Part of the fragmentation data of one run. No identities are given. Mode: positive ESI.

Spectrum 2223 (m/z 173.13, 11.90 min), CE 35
59.34 0.501, 114.12 0.280, 116.62 0.179, 117.26 0.406, 127.25 0.226, 130.32 0.479, 131.09 0.433, 132.19 0.887, 143.33 0.445, 145.33 0.581, 150.08 0.286, 152.62 0.219, 155.13 0.871, 156.30 1.000

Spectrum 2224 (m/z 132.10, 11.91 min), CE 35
86.29 1.000

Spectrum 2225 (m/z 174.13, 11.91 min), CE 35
112.40 0.085, 114.26 0.341, 115.22 1.000, 118.27 0.094, 128.02 0.324, 132.20 0.400, 143.91 0.267, 146.01 0.197, 152.16 0.089, 153.31 0.662, 156.03 0.733, 157.25 0.675, 162.19 0.109, 165.05 0.212

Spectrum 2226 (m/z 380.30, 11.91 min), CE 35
249.00 0.203, 311.93 1.000

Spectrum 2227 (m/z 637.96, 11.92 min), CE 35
210.59 0.565, 216.35 0.516, 220.97 0.360, 273.16 0.418, 324.33 0.826, 388.44 0.359, 393.33 1.000, 398.37 0.305, 425.42 0.670, 426.32 0.702, 448.01 0.323, 548.00 0.389, 591.90 0.330, 605.44 0.723

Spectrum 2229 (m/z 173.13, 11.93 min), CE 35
59.45 0.376, 114.64 0.150, 117.26 0.450, 127.30 0.308, 130.32 0.294, 131.34 0.619, 132.23 0.723, 143.39 0.307, 145.22 0.549, 150.15 0.587, 152.62 0.341, 155.16 1.000, 156.26 0.827, 164.12 0.875

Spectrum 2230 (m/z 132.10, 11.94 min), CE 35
86.26 1.000

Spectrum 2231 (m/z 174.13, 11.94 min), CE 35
72.37 0.047, 73.31 0.059, 114.11 0.146, 115.25 1.000, 128.26 0.119, 131.47 0.053, 132.21 0.153, 145.23 0.115, 146.23 0.065, 153.52 0.068, 156.13 0.359, 157.21 0.440, 159.51 0.044, 164.84 0.203

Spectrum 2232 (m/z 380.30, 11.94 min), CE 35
249.04 0.172, 311.94 1.000

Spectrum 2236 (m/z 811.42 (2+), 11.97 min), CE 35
666.39 0.184, 680.21 0.517, 680.96 0.160, 722.87 0.160, 736.73 1.000, 737.46 0.285, 788.67 0.236, 793.30 0.073, 794.08 0.058, 1066.47 0.057, 1164.49 0.090, 1165.51 0.185, 1166.65 0.070, 1222.54 0.079

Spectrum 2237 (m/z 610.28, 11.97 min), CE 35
195.23 0.149, 365.22 0.082, 366.14 0.120, 368.12 0.082, 369.30 0.121, 397.18 0.573, 398.18 1.000, 436.18 0.089, 437.24 0.093, 448.14 0.578, 449.24 0.973, 577.16 0.065, 578.23 0.360, 593.33 0.062

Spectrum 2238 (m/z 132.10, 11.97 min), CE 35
86.27 1.000

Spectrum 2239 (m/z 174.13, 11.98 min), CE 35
72.29 0.078, 73.34 0.073, 114.37 0.129, 115.22 1.000, 118.32 0.023, 128.23 0.054, 132.23 0.112, 143.80 0.035, 150.92 0.034, 153.17 0.049, 156.08 0.188, 157.19 0.483, 159.35 0.024

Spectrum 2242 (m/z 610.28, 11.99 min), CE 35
195.20 0.101, 196.25 0.052, 236.31 0.075, 365.23 0.052, 366.31 0.150, 368.22 0.072, 369.23 0.086, 397.21 0.422, 398.20 0.928, 436.25 0.069, 437.17 0.104, 448.14 0.453, 449.21 1.000, 578.31 0.323

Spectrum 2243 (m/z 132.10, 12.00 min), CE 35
86.28 1.000

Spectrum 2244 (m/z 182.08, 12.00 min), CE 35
136.19 0.246, 165.10 1.000

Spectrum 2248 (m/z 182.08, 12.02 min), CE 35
136.26 0.273, 165.15 1.000

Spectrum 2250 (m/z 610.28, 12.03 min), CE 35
195.13 0.160, 236.25 0.085, 365.17 0.090, 366.26 0.145, 368.27 0.069, 369.28 0.096, 397.17 0.644, 398.32 0.967, 436.19 0.062, 437.13 0.136, 448.13 0.694, 449.18 1.000, 577.24 0.063, 578.25 0.469

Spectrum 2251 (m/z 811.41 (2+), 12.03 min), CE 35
666.23 0.175, 666.96 0.051, 680.25 0.467, 681.05 0.142, 722.76 0.107, 736.76 1.000, 737.45 0.301, 788.50 0.200, 794.07 0.056, 1066.49 0.056, 1164.62 0.096, 1165.54 0.164, 1166.61 0.050, 1222.61 0.074

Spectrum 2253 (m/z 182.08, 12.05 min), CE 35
136.18 0.258, 165.12 1.000

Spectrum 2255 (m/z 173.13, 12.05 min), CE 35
57.39 0.173, 59.41 0.763, 95.17 0.180, 101.16 0.215, 114.92 0.460, 117.17 0.453, 127.05 0.262, 129.28 0.136, 130.38 0.172, 131.31 0.297, 145.30 0.384, 155.25 1.000, 156.25 0.450, 164.07 0.893

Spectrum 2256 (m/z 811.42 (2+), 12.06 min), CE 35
666.43 0.109, 680.19 0.425, 680.97 0.160, 722.92 0.142, 727.81 0.049, 736.90 1.000, 788.53 0.188, 789.44 0.050, 793.49 0.114, 1066.51 0.057, 1164.47 0.054, 1165.52 0.138, 1166.60 0.048, 1222.56 0.071

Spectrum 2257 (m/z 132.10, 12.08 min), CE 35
86.25 1.000

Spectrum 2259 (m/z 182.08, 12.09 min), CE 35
136.20 0.267, 165.10 1.000

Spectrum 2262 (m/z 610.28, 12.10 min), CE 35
195.20 0.147, 236.16 0.076, 365.26 0.089, 366.23 0.106, 368.24 0.052, 369.28 0.097, 397.20 0.516, 398.31 1.000, 436.12 0.064, 437.11 0.115, 448.17 0.504, 449.15 0.995, 578.22 0.373, 592.04 0.048

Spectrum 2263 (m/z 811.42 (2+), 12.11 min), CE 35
666.24 0.094, 666.90 0.060, 679.85 0.111, 680.51 0.439, 722.90 0.175, 736.32 0.102, 736.99 1.000, 788.26 0.128, 789.01 0.056, 793.64 0.092, 1066.46 0.065, 1164.46 0.066, 1165.53 0.144, 1222.48 0.071

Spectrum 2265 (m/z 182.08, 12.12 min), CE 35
136.18 0.255, 165.09 1.000

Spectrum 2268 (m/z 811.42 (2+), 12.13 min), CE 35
666.28 0.213, 680.17 0.648, 680.96 0.172, 723.01 0.176, 728.52 0.057, 736.69 1.000, 737.40 0.416, 788.30 0.158, 788.98 0.060, 793.58 0.098, 1066.46 0.092, 1164.50 0.104, 1165.52 0.225, 1222.54 0.115

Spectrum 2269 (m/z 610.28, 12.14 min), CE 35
195.16 0.164, 236.23 0.093, 365.14 0.077, 366.16 0.143, 368.28 0.083, 369.26 0.094, 397.20 0.682, 398.24 1.000, 436.12 0.082, 437.12 0.111, 448.20 0.659, 449.26 0.980, 577.34 0.090, 578.25 0.355

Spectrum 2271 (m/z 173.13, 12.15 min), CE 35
59.42 0.305, 113.20 0.218, 117.27 0.303, 119.20 0.202, 126.11 0.221, 127.24 0.358, 130.14 0.680, 131.33 0.589, 132.19 0.363, 145.27 0.515, 152.29 0.284, 155.18 1.000, 156.32 0.419, 163.56 0.573

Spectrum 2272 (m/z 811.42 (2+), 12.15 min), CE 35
666.35 0.166, 679.81 0.075, 680.44 0.513, 722.75 0.096, 723.46 0.047, 728.16 0.057, 736.90 1.000, 737.92 0.056, 788.44 0.179, 793.69 0.089, 1164.56 0.069, 1165.56 0.157, 1166.59 0.052, 1222.57 0.076

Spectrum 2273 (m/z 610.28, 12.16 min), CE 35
195.12 0.168, 236.13 0.087, 365.29 0.104, 366.25 0.116, 368.15 0.115, 369.19 0.082, 397.24 0.602, 398.20 0.997, 436.12 0.111, 437.11 0.094, 448.21 0.760, 449.22 1.000, 577.31 0.101, 578.33 0.357

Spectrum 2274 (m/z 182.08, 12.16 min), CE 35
136.28 0.275, 165.10 1.000

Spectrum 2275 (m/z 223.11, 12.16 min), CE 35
137.17 0.108, 145.18 0.062, 152.10 1.000, 153.23 0.558, 163.25 0.058, 165.29 0.077, 177.17 0.202, 182.21 0.063, 195.15 0.370, 200.23 0.069, 205.15 0.351, 207.23 0.329, 213.30 0.053, 214.42 0.114

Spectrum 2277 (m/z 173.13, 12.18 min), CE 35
113.15 0.278, 117.25 0.260, 127.17 0.500, 129.25 0.144, 130.27 0.405, 131.26 0.656, 132.16 0.827, 145.10 0.503, 149.87 0.216, 152.43 0.850, 155.10 1.000, 156.14 0.719, 161.41 0.193, 163.94 0.526

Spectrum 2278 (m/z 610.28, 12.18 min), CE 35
195.15 0.130, 236.16 0.079, 365.22 0.093, 366.22 0.124, 368.30 0.074, 369.22 0.087, 397.20 0.487, 398.21 1.000, 436.28 0.096, 437.14 0.100, 448.18 0.554, 449.20 0.938, 577.39 0.063, 578.30 0.354

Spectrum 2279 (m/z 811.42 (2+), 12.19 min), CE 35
666.14 0.166, 680.23 0.590, 681.05 0.115, 722.85 0.157, 736.28 0.262, 736.96 1.000, 788.27 0.178, 793.51 0.096, 1066.43 0.074, 1164.56 0.088, 1165.54 0.195, 1166.57 0.061, 1221.61 0.061, 1222.51 0.062

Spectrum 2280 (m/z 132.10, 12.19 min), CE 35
86.24 1.000

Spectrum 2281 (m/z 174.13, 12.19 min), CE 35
114.21 0.536, 118.29 0.097, 128.21 0.340, 131.46 0.086, 132.38 0.371, 143.57 0.192, 146.17 0.315, 150.86 0.291, 151.82 0.086, 153.18 0.985, 156.23 1.000, 157.29 0.157, 161.79 0.094, 164.74 0.342

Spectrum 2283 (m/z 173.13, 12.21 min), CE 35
59.40 0.260, 113.32 0.565, 114.49 0.254, 117.00 0.429, 127.22 0.657, 130.27 0.376, 131.26 0.846, 132.13 0.979, 145.12 0.394, 150.18 0.232, 152.61 0.541, 155.11 1.000, 156.23 0.463, 164.30 0.375

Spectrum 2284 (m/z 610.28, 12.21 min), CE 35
195.17 0.177, 236.17 0.096, 365.25 0.109, 366.21 0.134, 368.19 0.084, 369.13 0.093, 397.24 0.680, 398.20 1.000, 436.20 0.091, 437.26 0.102, 448.24 0.837, 449.19 0.941, 577.23 0.099, 578.22 0.343

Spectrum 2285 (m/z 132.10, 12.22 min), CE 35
86.24 1.000

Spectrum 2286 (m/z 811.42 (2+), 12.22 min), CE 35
666.63 0.098, 679.85 0.093, 680.49 0.440, 722.84 0.166, 736.90 1.000, 788.27 0.160, 789.04 0.076, 793.56 0.091, 1065.46 0.050, 1066.45 0.057, 1164.55 0.084, 1165.55 0.139, 1166.48 0.050, 1222.69 0.074

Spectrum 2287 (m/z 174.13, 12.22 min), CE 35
114.12 0.331, 118.43 0.211, 128.25 1.000, 132.26 0.618, 143.62 0.437, 144.35 0.230, 145.23 0.400, 146.24 0.316, 151.97 0.376, 153.12 0.948, 156.21 0.622, 161.27 0.457, 162.11 0.231, 164.70 0.372

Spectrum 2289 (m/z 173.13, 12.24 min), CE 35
59.33 0.305, 95.34 0.182, 113.17 0.884, 114.29 0.294, 117.35 0.207, 127.23 0.281, 130.47 0.246, 131.33 0.357, 132.26 1.000, 145.15 0.551, 152.54 0.400, 155.19 0.900, 156.25 0.833, 164.48 0.274

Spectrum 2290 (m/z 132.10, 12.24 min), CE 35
86.27 1.000

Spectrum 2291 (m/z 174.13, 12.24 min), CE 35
99.63 0.170, 114.34 0.525, 115.31 0.180, 128.14 1.000, 132.34 0.523, 133.14 0.155, 146.03 0.611, 151.99 0.408, 153.23 0.668, 156.14 0.853, 157.09 0.368, 159.27 0.178, 161.84 0.227, 164.74 0.462

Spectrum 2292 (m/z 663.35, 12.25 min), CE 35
374.30 0.504, 461.39 0.504, 471.44 1.000, 472.30 0.148, 481.90 0.212, 517.50 0.220, 532.03 0.191, 607.40 0.249, 611.20 0.261, 621.34 0.483, 627.28 0.247, 635.37 0.430, 646.20 0.155, 654.21 0.441

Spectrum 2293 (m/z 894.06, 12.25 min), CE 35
829.23 1.000, 830.13 0.634

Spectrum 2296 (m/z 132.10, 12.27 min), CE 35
86.28 1.000

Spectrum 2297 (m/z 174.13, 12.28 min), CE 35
102.27 0.158, 114.25 0.266, 118.21 0.339, 128.29 1.000, 129.54 0.210, 132.05 0.997, 142.24 0.155, 143.72 0.244, 146.20 0.552, 153.22 0.742, 156.21 0.762, 157.23 0.196, 159.35 0.230, 164.73 0.596

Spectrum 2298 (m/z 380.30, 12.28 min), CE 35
173.15 0.022, 249.07 0.266, 311.94 1.000

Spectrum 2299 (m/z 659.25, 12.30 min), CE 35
229.22 0.340, 407.64 0.169, 435.94 0.270, 445.57 0.088, 447.35 0.057, 481.30 0.161, 512.08 0.147, 528.37 0.436, 539.22 0.222, 602.93 0.305, 623.53 0.299, 641.07 1.000

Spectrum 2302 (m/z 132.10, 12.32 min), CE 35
86.29 1.000

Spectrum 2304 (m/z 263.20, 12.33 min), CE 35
132.28 0.889, 153.30 0.088, 162.37 0.090, 175.12 0.084, 180.19 0.096, 183.18 0.104, 189.00 0.101, 205.77 0.084, 217.03 1.000, 219.01 0.301, 233.20 0.097, 235.05 0.236, 245.04 0.546, 246.26 0.222

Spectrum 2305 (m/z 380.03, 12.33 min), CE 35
249.05 0.061, 310.06 0.023, 311.85 1.000

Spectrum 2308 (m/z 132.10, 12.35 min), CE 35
86.27 1.000

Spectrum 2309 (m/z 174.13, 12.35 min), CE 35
114.16 0.437, 117.56 0.122, 128.22 0.524, 132.22 0.713, 133.06 0.153, 143.91 0.192, 146.28 0.139, 150.67 0.163, 151.32 0.130, 153.05 1.000, 153.79 0.283, 156.11 0.668, 157.12 0.156, 164.93 0.720

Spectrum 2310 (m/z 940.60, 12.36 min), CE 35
313.06 0.369, 471.46 1.000, 566.32 0.462, 696.01 0.679

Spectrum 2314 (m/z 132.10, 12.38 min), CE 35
86.26 1.000

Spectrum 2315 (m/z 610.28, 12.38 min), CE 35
195.13 0.153, 236.18 0.081, 365.26 0.118, 366.25 0.083, 368.24 0.102, 369.19 0.055, 397.23 0.893, 398.23 0.641, 436.17 0.116, 437.22 0.076, 448.22 1.000, 449.22 0.591, 577.26 0.179, 578.30 0.200

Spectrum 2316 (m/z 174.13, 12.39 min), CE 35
114.26 0.387, 128.03 0.490, 132.26 0.437, 133.10 0.248, 145.27 0.169, 146.09 0.302, 151.24 0.112, 152.26 0.158, 153.31 1.000, 155.51 0.188, 156.19 0.524, 157.27 0.152, 162.20 0.387, 164.92 0.499

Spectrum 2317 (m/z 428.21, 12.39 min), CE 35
132.28 1.000, 135.15 0.116, 136.34 0.078, 185.25 0.151, 186.05 0.040, 202.95 0.048, 266.16 0.039, 296.86 0.148, 315.07 0.097, 347.92 0.058, 363.64 0.036, 381.19 0.051, 410.25 0.057, 419.16 0.103

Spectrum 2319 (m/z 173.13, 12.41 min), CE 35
59.35 0.238, 117.34 0.397, 127.26 0.406, 130.40 0.358, 131.38 0.412, 132.22 0.798, 145.22 0.408, 150.19 0.307, 152.40 1.000, 153.27 0.153, 155.18 0.936, 156.24 0.603, 160.88 0.164, 164.09 0.416

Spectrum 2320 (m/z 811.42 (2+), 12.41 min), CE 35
666.43 0.116, 680.36 0.547, 722.79 0.153, 723.48 0.080, 728.64 0.062, 736.77 1.000, 737.47 0.287, 788.31 0.164, 789.01 0.096, 794.05 0.059, 1066.47 0.064, 1164.61 0.105, 1165.55 0.159, 1222.53 0.089

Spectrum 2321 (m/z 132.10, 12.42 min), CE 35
86.28 1.000

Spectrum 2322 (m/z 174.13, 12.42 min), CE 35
114.30 0.188, 128.25 0.388, 132.28 0.158, 133.29 0.094, 143.64 0.212, 145.16 0.083, 146.16 0.112, 150.68 0.113, 153.16 1.000, 154.21 0.093, 155.97 0.304, 157.12 0.101, 161.93 0.134, 164.71 0.187

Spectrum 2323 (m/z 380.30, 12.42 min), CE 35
249.05 0.069, 311.95 1.000

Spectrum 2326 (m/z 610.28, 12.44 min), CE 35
195.09 0.138, 196.17 0.060, 236.28 0.054, 365.42 0.087, 366.23 0.119, 368.16 0.051, 369.22 0.076, 397.20 0.460, 398.21 0.962, 436.16 0.064, 437.13 0.146, 448.17 0.570, 449.26 1.000, 578.35 0.309

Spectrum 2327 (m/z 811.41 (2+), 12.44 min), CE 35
666.11 0.113, 680.35 0.612, 722.80 0.129, 727.94 0.056, 736.34 0.078, 736.98 1.000, 788.35 0.092, 789.06 0.067, 793.47 0.091, 1066.45 0.084, 1164.50 0.084, 1165.52 0.172, 1166.47 0.058, 1222.46 0.085

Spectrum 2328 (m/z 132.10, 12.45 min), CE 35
86.25 1.000

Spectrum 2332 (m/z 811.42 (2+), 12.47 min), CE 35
666.31 0.244, 680.20 0.584, 680.92 0.211, 722.78 0.235, 728.19 0.079, 736.73 1.000, 737.44 0.535, 788.46 0.285, 793.66 0.096, 1066.42 0.070, 1164.53 0.130, 1165.49 0.253, 1166.60 0.101, 1222.58 0.107

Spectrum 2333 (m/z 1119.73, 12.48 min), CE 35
627.66 0.736, 991.35 1.000

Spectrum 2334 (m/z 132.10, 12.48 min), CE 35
86.26 1.000

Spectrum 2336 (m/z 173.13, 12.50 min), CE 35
59.31 0.206, 113.16 0.548, 117.26 0.346, 127.24 0.595, 129.19 0.222, 130.17 0.313, 131.30 0.538, 132.21 1.000, 141.09 0.258, 143.33 0.427, 145.30 0.269, 152.52 0.484, 155.11 0.995, 156.22 0.729

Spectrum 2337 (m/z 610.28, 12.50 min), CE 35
195.14 0.174, 236.18 0.074, 365.26 0.077, 366.19 0.170, 368.24 0.065, 369.16 0.116, 397.22 0.479, 398.23 0.882, 436.18 0.070, 437.13 0.136, 448.20 0.441, 449.23 1.000, 578.15 0.396, 593.20 0.079

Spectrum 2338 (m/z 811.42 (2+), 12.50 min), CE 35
665.97 0.051, 666.61 0.104, 680.20 0.561, 680.87 0.172, 722.92 0.144, 727.95 0.071, 736.77 1.000, 737.44 0.275, 788.46 0.262, 793.62 0.113, 1066.51 0.081, 1164.50 0.093, 1165.45 0.169, 1222.56 0.069

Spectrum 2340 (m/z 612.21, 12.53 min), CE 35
195.23 0.248, 197.26 0.161, 368.24 0.184, 370.09 0.136, 397.27 0.430, 398.27 0.863, 399.25 0.804, 400.39 0.393, 448.16 0.214, 449.27 0.764, 450.18 1.000, 451.26 0.438, 579.07 0.246, 580.31 0.325

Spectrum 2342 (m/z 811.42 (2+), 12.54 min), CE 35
666.57 0.201, 680.24 0.483, 681.01 0.183, 723.02 0.239, 728.07 0.080, 736.75 1.000, 737.39 0.405, 788.55 0.221, 793.34 0.081, 794.05 0.109, 1066.50 0.069, 1164.77 0.137, 1165.57 0.160, 1222.55 0.108

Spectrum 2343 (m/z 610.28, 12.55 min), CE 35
195.11 0.148, 196.15 0.059, 236.17 0.069, 366.16 0.111, 368.25 0.059, 369.21 0.094, 397.20 0.421, 398.24 1.000, 436.11 0.065, 437.14 0.128, 448.18 0.525, 449.17 0.934, 578.11 0.443, 592.43 0.062

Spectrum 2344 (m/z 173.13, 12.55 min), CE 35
59.35 0.125, 113.19 0.265, 115.26 0.167, 117.05 0.247, 127.32 0.207, 130.23 0.151, 131.42 0.362, 132.18 0.684, 145.24 0.377, 150.23 0.166, 152.52 0.240, 155.13 1.000, 156.21 0.422, 164.19 0.136

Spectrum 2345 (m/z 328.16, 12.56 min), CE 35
131.20 0.272, 149.17 1.000, 213.22 0.037, 282.27 0.027, 283.44 0.044, 284.08 0.203, 289.86 0.023, 290.93 0.026, 291.85 0.073, 292.76 0.348, 309.38 0.054, 310.52 0.416, 314.11 0.024, 319.15 0.077

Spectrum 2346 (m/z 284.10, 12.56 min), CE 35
152.15 1.000

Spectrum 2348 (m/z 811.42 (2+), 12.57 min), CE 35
666.58 0.106, 680.18 0.536, 680.94 0.139, 722.78 0.133, 727.96 0.096, 736.77 1.000, 737.45 0.284, 788.47 0.228, 793.52 0.101, 1066.45 0.076, 1164.48 0.096, 1165.45 0.189, 1166.64 0.083, 1222.53 0.088

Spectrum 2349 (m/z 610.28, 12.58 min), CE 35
195.11 0.171, 236.19 0.086, 365.24 0.095, 366.29 0.129, 368.16 0.083, 369.14 0.107, 397.22 0.606, 398.18 1.000, 436.32 0.091, 437.15 0.108, 448.25 0.715, 449.21 1.000, 577.41 0.074, 578.32 0.319

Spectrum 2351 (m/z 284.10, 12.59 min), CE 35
152.11 1.000

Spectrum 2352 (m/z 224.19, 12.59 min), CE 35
162.27 0.040, 164.49 0.048, 165.24 0.142, 178.15 0.094, 183.09 0.225, 194.18 0.037, 201.32 0.043, 202.99 0.042, 206.07 0.448, 207.15 1.000, 208.16 0.098, 209.31 0.039, 214.84 0.056, 215.82 0.069

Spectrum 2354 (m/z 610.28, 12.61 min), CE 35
195.17 0.165, 196.16 0.066, 236.18 0.082, 365.15 0.074, 366.18 0.129, 368.21 0.066, 369.17 0.075, 397.17 0.560, 398.19 0.958, 436.19 0.081, 437.12 0.088, 448.18 0.652, 449.23 1.000, 578.22 0.338

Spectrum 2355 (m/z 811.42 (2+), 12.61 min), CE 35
666.22 0.149, 680.22 0.548, 680.99 0.144, 722.81 0.130, 728.41 0.052, 736.77 1.000, 737.52 0.203, 788.24 0.144, 788.99 0.073, 793.55 0.103, 1066.53 0.073, 1164.51 0.108, 1165.51 0.176, 1222.54 0.065

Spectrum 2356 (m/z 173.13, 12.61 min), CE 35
59.43 0.184, 117.25 0.194, 127.26 0.120, 130.27 0.198, 131.32 0.281, 132.24 0.535, 145.27 0.397, 150.32 0.206, 152.49 1.000, 155.15 0.752, 156.32 0.481, 160.80 0.209, 161.67 0.234, 164.32 0.208

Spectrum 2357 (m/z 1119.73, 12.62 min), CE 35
523.97 1.000, 929.46 0.391

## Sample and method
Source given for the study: Spinacia oleracea
MS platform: LTQ-FT (Thermo Fisher Scientific)
Sample: tissue: leaf; cultivar: Nihon; organism: Spinacia oleracea
Project: Comparison of leaf metabolites among spinach varieties
